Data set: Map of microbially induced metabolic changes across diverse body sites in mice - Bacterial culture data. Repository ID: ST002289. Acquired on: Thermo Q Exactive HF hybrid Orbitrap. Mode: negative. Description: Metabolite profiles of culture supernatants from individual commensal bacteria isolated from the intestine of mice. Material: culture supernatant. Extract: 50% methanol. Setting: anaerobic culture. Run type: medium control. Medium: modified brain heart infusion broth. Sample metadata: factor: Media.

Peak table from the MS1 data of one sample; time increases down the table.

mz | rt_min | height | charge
386.203 | 8.15 | 2.6e4 | -
242.125 | 8.15 | 2.4e4 | -
275.069 | 8.15 | 1.9e4 | -
526.213 | 8.15 | 1.5e4 | -
431.212 | 8.15 | 1.3e4 | -
259.142 | 8.15 | 1.3e4 | -
187.108 | 8.16 | 8.1e4 | -
640.328 | 8.16 | 7.8e4 | 1
306.093 | 8.16 | 5.0e4 | -
309.108 | 8.16 | 4.3e4 | -
373.171 | 8.16 | 3.0e4 | -
642.286 | 8.16 | 2.0e4 | -
415.181 | 8.16 | 1.9e4 | -
306.111 | 8.16 | 1.8e4 | -
342.126 | 8.16 | 1.2e4 | -
329.181 | 8.18 | 1.0e5 | 1
360.176 | 8.18 | 5.0e4 | 1
348.122 | 8.18 | 2.9e4 | -
292.139 | 8.18 | 1.6e4 | -
385.135 | 8.18 | 1.4e4 | -
300.191 | 8.18 | 1.3e4 | -
267.097 | 8.19 | 9.1e4 | 1
258.069 | 8.19 | 7.1e4 | -
388.171 | 8.19 | 6.7e4 | -
216.048 | 8.19 | 5.4e4 | -
144.027 | 8.19 | 2.7e4 | -
84.009 | 8.19 | 2.4e4 | -
421.181 | 8.19 | 2.2e4 | 1
72.009 | 8.19 | 2.1e4 | -
240.009 | 8.19 | 1.7e4 | -
446.149 | 8.19 | 1.6e4 | -
457.228 | 8.19 | 1.4e4 | -
187.996 | 8.19 | 1.4e4 | -
248.904 | 8.19 | 1.2e4 | -
95.025 | 8.19 | 1.2e4 | -
114.019 | 8.20 | 6.5e4 | -
230.113 | 8.20 | 5.5e4 | -
187.071 | 8.20 | 4.0e4 | -
575.336 | 8.20 | 3.7e4 | -
277.121 | 8.20 | 3.1e4 | -
359.192 | 8.20 | 2.5e4 | -
470.260 | 8.20 | 1.8e4 | -
273.108 | 8.20 | 1.5e4 | -
403.218 | 8.20 | 1.5e4 | -
445.228 | 8.20 | 1.3e4 | -
355.197 | 8.21 | 8.4e4 | 1
256.129 | 8.21 | 8.2e4 | -
560.237 | 8.21 | 6.6e4 | 1
375.187 | 8.21 | 3.6e4 | 1
379.170 | 8.21 | 2.8e4 | 1
343.124 | 8.21 | 1.4e4 | -
372.137 | 8.21 | 1.2e4 | -
271.090 | 8.23 | 9.9e4 | -
374.155 | 8.23 | 8.2e4 | 1
180.899 | 8.23 | 5.1e4 | -
146.923 | 8.23 | 5.0e4 | -
336.857 | 8.23 | 4.3e4 | -
182.056 | 8.23 | 2.3e4 | -
494.221 | 8.23 | 2.1e4 | -
435.186 | 8.23 | 1.9e4 | 1
389.202 | 8.23 | 1.7e4 | -
337.150 | 8.23 | 1.6e4 | -
248.959 | 8.23 | 1.5e4 | -
366.129 | 8.23 | 1.4e4 | -
182.896 | 8.23 | 1.4e4 | -
349.865 | 8.23 | 1.3e4 | -
299.917 | 8.23 | 1.2e4 | -
412.218 | 8.24 | 5.3e4 | 1
594.250 | 8.24 | 4.1e4 | 1
704.305 | 8.24 | 3.1e4 | 1
262.085 | 8.24 | 1.9e4 | -
486.255 | 8.24 | 1.5e4 | -
294.108 | 8.25 | 2.7e4 | -
502.773 | 8.25 | 2.3e4 | 2
498.255 | 8.25 | 1.9e4 | -
429.160 | 8.25 | 1.4e4 | -
642.320 | 8.25 | 1.3e4 | 1
415.218 | 8.25 | 1.2e4 | -
302.134 | 8.26 | 9.8e4 | 1
346.160 | 8.26 | 9.0e4 | 1
318.165 | 8.26 | 8.1e4 | -
388.171 | 8.26 | 3.9e4 | -
740.320 | 8.26 | 1.6e4 | -
224.076 | 8.26 | 1.4e4 | -
429.197 | 8.26 | 1.4e4 | -
413.202 | 8.26 | 1.3e4 | -
372.187 | 8.26 | 1.2e4 | -
323.027 | 8.28 | 7.6e4 | 1
332.145 | 8.28 | 7.4e4 | -
331.161 | 8.28 | 5.4e4 | -
477.281 | 8.28 | 3.9e4 | 1
171.077 | 8.28 | 3.8e4 | -
484.239 | 8.28 | 3.7e4 | 1
420.197 | 8.28 | 2.0e4 | -
167.996 | 8.28 | 1.9e4 | -
312.116 | 8.28 | 1.6e4 | -
663.299 | 8.28 | 1.3e4 | -
99.925 | 8.29 | 9.5e4 | -
132.867 | 8.29 | 7.6e4 | -
134.864 | 8.29 | 4.3e4 | -
569.291 | 8.29 | 3.9e4 | -
134.865 | 8.29 | 2.8e4 | -
136.862 | 8.29 | 1.7e4 | -
298.100 | 8.29 | 1.4e4 | -
510.215 | 8.29 | 1.3e4 | -
559.271 | 8.30 | 1.1e5 | -
257.074 | 8.30 | 6.0e4 | -
511.265 | 8.30 | 3.3e4 | 1
263.069 | 8.30 | 2.9e4 | -
573.265 | 8.30 | 1.8e4 | -
318.129 | 8.30 | 1.7e4 | -
187.941 | 8.31 | 7.6e4 | -
514.249 | 8.31 | 5.2e4 | -
380.228 | 8.31 | 4.0e4 | 1
560.254 | 8.31 | 3.9e4 | -
216.098 | 8.31 | 3.3e4 | -
309.108 | 8.31 | 2.9e4 | -
406.181 | 8.31 | 2.6e4 | -
566.256 | 8.31 | 2.2e4 | -
361.171 | 8.31 | 1.9e4 | -
399.270 | 8.31 | 1.6e4 | -
573.286 | 8.31 | 1.3e4 | -
407.165 | 8.31 | 1.3e4 | -
168.027 | 8.33 | 1.2e5 | -
290.134 | 8.33 | 1.1e5 | -
301.150 | 8.33 | 8.7e4 | -
373.171 | 8.33 | 6.2e4 | 1
245.042 | 8.33 | 5.9e4 | -
245.969 | 8.33 | 4.1e4 | -
88.040 | 8.33 | 3.8e4 | -
236.014 | 8.33 | 3.6e4 | -
232.931 | 8.33 | 3.5e4 | -
371.192 | 8.33 | 2.4e4 | -
165.018 | 8.33 | 2.4e4 | -
147.042 | 8.33 | 2.3e4 | -
405.197 | 8.33 | 2.2e4 | -
417.197 | 8.33 | 2.1e4 | -
299.134 | 8.33 | 1.9e4 | -
101.072 | 8.33 | 1.8e4 | -
340.197 | 8.33 | 1.8e4 | -
259.128 | 8.33 | 1.7e4 | -
445.192 | 8.33 | 1.6e4 | -
500.234 | 8.33 | 1.5e4 | -
359.192 | 8.33 | 1.5e4 | -
229.936 | 8.33 | 1.4e4 | -
470.223 | 8.33 | 1.2e4 | -
543.276 | 8.34 | 8.8e4 | -
475.202 | 8.34 | 8.7e4 | -
685.315 | 8.34 | 7.3e4 | 2
360.139 | 8.34 | 5.7e4 | -
502.213 | 8.34 | 3.5e4 | -
716.344 | 8.34 | 3.0e4 | -
188.103 | 8.34 | 3.0e4 | -
489.200 | 8.34 | 2.6e4 | -
244.986 | 8.34 | 1.7e4 | -
405.249 | 8.34 | 1.6e4 | -
458.223 | 8.34 | 1.3e4 | -
433.192 | 8.34 | 1.2e4 | -
213.048 | 8.35 | 6.7e4 | -
604.244 | 8.35 | 5.4e4 | -
304.150 | 8.35 | 4.6e4 | -
202.082 | 8.35 | 4.5e4 | -
287.135 | 8.35 | 4.0e4 | -
390.868 | 8.35 | 3.5e4 | 1
431.176 | 8.35 | 3.2e4 | -
336.130 | 8.35 | 1.9e4 | -
229.082 | 8.35 | 1.8e4 | -
365.155 | 8.35 | 1.6e4 | -
112.963 | 8.35 | 1.5e4 | -
272.124 | 8.35 | 1.2e4 | -
371.264 | 8.36 | 9.9e4 | 1
102.948 | 8.36 | 8.8e4 | -
428.213 | 8.36 | 7.2e4 | -
306.093 | 8.36 | 3.9e4 | 1
362.873 | 8.36 | 2.3e4 | 1
413.163 | 8.36 | 1.9e4 | -
457.192 | 8.36 | 1.7e4 | -
444.208 | 8.36 | 1.4e4 | -
416.213 | 8.36 | 1.2e4 | -
423.234 | 8.36 | 1.2e4 | -
181.071 | 8.36 | 1.2e4 | -
180.899 | 8.38 | 8.6e4 | -
336.857 | 8.38 | 8.1e4 | -
170.870 | 8.38 | 6.6e4 | -
136.909 | 8.38 | 5.5e4 | -
126.880 | 8.38 | 5.1e4 | -
613.263 | 8.38 | 5.0e4 | -
188.932 | 8.38 | 4.6e4 | -
131.082 | 8.38 | 4.4e4 | -
172.867 | 8.38 | 4.1e4 | -
144.943 | 8.38 | 4.0e4 | -
628.307 | 8.38 | 3.6e4 | 1
160.841 | 8.38 | 3.4e4 | -
258.914 | 8.38 | 3.4e4 | -
573.250 | 8.38 | 3.4e4 | -
162.838 | 8.38 | 2.9e4 | -
128.877 | 8.38 | 2.8e4 | -
90.933 | 8.38 | 2.4e4 | -
189.931 | 8.38 | 2.3e4 | -
182.896 | 8.38 | 2.3e4 | -
